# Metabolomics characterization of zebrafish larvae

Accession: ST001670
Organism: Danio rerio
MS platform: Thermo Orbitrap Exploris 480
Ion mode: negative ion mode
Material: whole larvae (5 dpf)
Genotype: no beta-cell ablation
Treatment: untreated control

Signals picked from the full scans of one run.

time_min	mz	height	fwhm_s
6.32	272.057	8.7e4	3
6.32	160.893	8.4e4	18
6.32	253.110	8.3e4	3
6.32	290.115	6.8e4	4
6.32	406.107	5.5e4	16
6.32	177.050	5.1e4	5
6.33	202.029	5.1e5	4
6.33	272.162	4.7e5	4
6.33	373.078	3.2e5	16
6.33	121.026	1.1e5	7
6.33	320.062	1.0e5	5
6.33	308.138	7.4e4	4
6.33	169.995	5.9e4	42
6.33	160.043	5.4e4	7
6.33	326.209	5.3e4	7
6.34	252.074	2.7e5	11
6.34	229.083	1.1e5	5
6.34	195.061	5.8e4	5
6.35	203.056	3.9e5	18
6.35	247.094	2.2e5	6
6.35	387.134	1.9e5	5
6.35	156.895	5.7e4	25
6.35	278.115	5.3e4	5
6.37	287.052	1.4e5	6
6.37	401.183	6.1e4	4
6.37	130.931	5.8e4	22
6.38	260.104	5.1e5	5
6.38	405.104	2.9e5	16
6.38	305.081	2.4e5	7
6.38	325.060	2.0e5	14
6.38	887.450	1.2e5	11
6.38	240.993	1.2e5	15
6.38	443.077	1.0e5	10
6.39	161.046	2.3e5	14
6.39	206.094	1.3e5	8
6.39	197.022	9.5e4	6
6.39	527.144	6.2e4	8
6.39	73.029	5.1e4	6
6.40	189.020	1.6e5	10
6.40	75.036	6.9e4	10
6.41	134.895	4.4e5	13
6.41	231.135	3.0e5	9
6.41	103.022	3.0e5	10
6.41	136.892	1.7e5	14
6.41	179.038	1.4e5	80
6.41	202.987	1.3e5	29
6.41	339.075	1.3e5	12
6.41	357.086	9.1e4	12
6.41	203.036	8.1e4	10
6.41	235.109	5.8e4	5
6.42	441.080	2.7e5	11
6.42	297.090	1.8e5	7
6.42	217.004	1.6e5	9
6.42	194.906	1.4e5	11
6.42	319.097	1.3e5	8
6.42	223.002	1.2e5	29
6.42	221.958	1.1e5	8
6.42	219.955	1.1e5	7
6.42	218.964	8.8e4	7
6.42	341.054	8.6e4	11
6.42	173.057	8.3e4	8
6.42	264.051	7.9e4	8
6.42	283.068	6.4e4	5
6.42	261.041	5.2e4	7
6.43	201.125	3.0e5	5
6.43	304.138	7.0e4	4
6.43	158.939	5.2e4	20
6.45	280.086	2.2e5	6
6.46	203.067	3.1e5	6
6.46	223.028	1.3e5	6
6.46	239.044	5.3e4	5
6.46	159.041	5.1e4	7
6.47	250.058	4.8e5	8
6.47	114.936	5.3e4	8
6.48	178.991	6.7e4	12
6.49	132.868	4.8e5	6
6.49	134.865	3.8e5	6
6.49	187.072	2.9e5	9
6.49	136.863	1.4e5	5
6.50	276.078	4.1e5	7
6.50	123.902	3.7e5	10
6.50	346.089	3.1e5	6
6.50	125.900	1.9e5	21
6.50	223.798	1.7e5	9
6.50	196.090	1.6e5	10
6.50	225.796	9.0e4	5
6.50	103.043	6.8e4	11
6.50	175.015	6.3e4	4
6.51	290.945	4.3e5	9
6.51	221.800	1.2e5	6
6.51	271.087	8.8e4	7
6.51	212.835	7.9e4	12
6.51	214.833	7.6e4	12
6.51	146.926	6.1e4	33
6.51	393.031	5.3e4	12
6.53	88.004	3.3e5	7
6.53	211.002	5.7e4	11
6.54	281.095	3.1e5	8
6.54	244.130	6.6e4	10
6.54	312.056	5.3e4	9
6.55	174.017	5.4e5	10
6.55	313.060	5.0e5	14
6.55	133.016	2.3e5	6
6.55	115.004	2.0e5	12
6.55	274.950	1.8e5	10
6.55	151.040	1.3e5	9
6.55	209.989	5.9e4	8
6.55	216.015	5.7e4	10
6.55	367.052	5.4e4	8
6.56	142.999	3.4e5	9
6.56	123.902	3.4e5	13
6.56	210.983	2.8e5	10
6.56	295.049	1.8e5	8
6.56	226.012	1.8e5	9
6.56	271.106	1.6e5	6
6.56	218.030	8.3e4	7
6.56	236.005	7.8e4	10
6.56	228.009	6.2e4	8
6.57	376.122	1.1e5	10
6.57	217.119	9.2e4	8
6.57	160.044	7.7e4	6
6.57	294.064	5.8e4	5
6.58	229.997	6.6e4	18
6.58	758.208	5.4e4	5
6.58	377.036	5.4e4	10
6.59	502.157	5.2e5	5
6.59	387.113	3.1e5	7
6.59	228.000	1.9e5	20
6.59	254.015	1.9e5	12
6.59	355.162	1.9e5	5
6.59	300.135	1.3e5	16
6.59	258.071	9.8e4	7
6.59	152.123	9.5e4	10
6.59	188.972	8.3e4	25
6.59	242.991	6.2e4	11
6.61	233.093	1.1e5	6
6.61	234.019	5.4e4	16
6.62	109.986	1.0e5	61
6.63	210.088	2.5e5	8
6.63	183.035	2.0e5	11
6.63	304.034	1.0e5	8
6.63	358.119	8.2e4	6
6.63	202.091	5.9e4	8
6.63	202.965	5.3e4	13
6.64	273.109	2.9e5	6
6.64	271.070	1.2e5	7
6.64	304.066	5.7e4	9
6.66	91.004	1.1e5	48
6.66	127.897	5.5e4	18
6.67	93.009	3.6e5	6
6.67	139.026	2.8e5	13
6.67	415.123	2.2e5	7
6.67	299.071	1.6e5	7
6.67	344.040	1.5e5	7
6.67	819.384	1.2e5	5
6.67	173.057	1.1e5	6
6.67	154.026	9.9e4	6
6.67	290.020	9.7e4	5
6.67	183.029	9.1e4	10
6.67	810.041	9.0e4	5
6.67	204.080	8.7e4	6
6.67	407.173	8.4e4	5
6.67	462.151	8.3e4	7
6.67	285.086	7.1e4	7
6.67	236.063	6.6e4	5
6.67	441.100	6.1e4	9
6.67	419.118	5.9e4	7
6.67	474.168	5.8e4	5
6.67	429.154	5.7e4	5
6.67	216.114	5.7e4	6
6.67	217.083	5.3e4	4
6.67	307.067	5.1e4	4
6.68	111.009	7.0e4	10
6.70	134.895	5.1e5	3
6.70	127.001	2.6e5	23
6.70	124.002	1.7e5	41
6.70	136.892	1.6e5	3
6.70	237.076	1.3e5	7
6.70	294.038	7.4e4	7
6.70	274.053	6.4e4	5
6.70	135.895	6.2e4	8
6.70	173.004	5.8e4	11
6.70	214.014	5.2e4	3
6.71	147.045	5.4e5	7
6.71	112.986	2.9e5	12
6.71	243.068	2.3e5	4
6.71	473.165	2.3e5	6
6.71	172.070	2.3e5	7
6.71	201.004	2.1e5	14
6.71	317.073	1.9e5	12
6.71	132.868	1.8e5	13
6.71	219.015	1.7e5	24
6.71	216.999	1.7e5	8
6.71	159.066	1.5e5	7
6.71	272.056	1.4e5	5
6.71	173.082	1.3e5	5
6.71	117.031	1.2e5	6
6.71	100.934	1.1e5	10
6.71	495.147	9.3e4	5
6.71	171.030	8.9e4	12
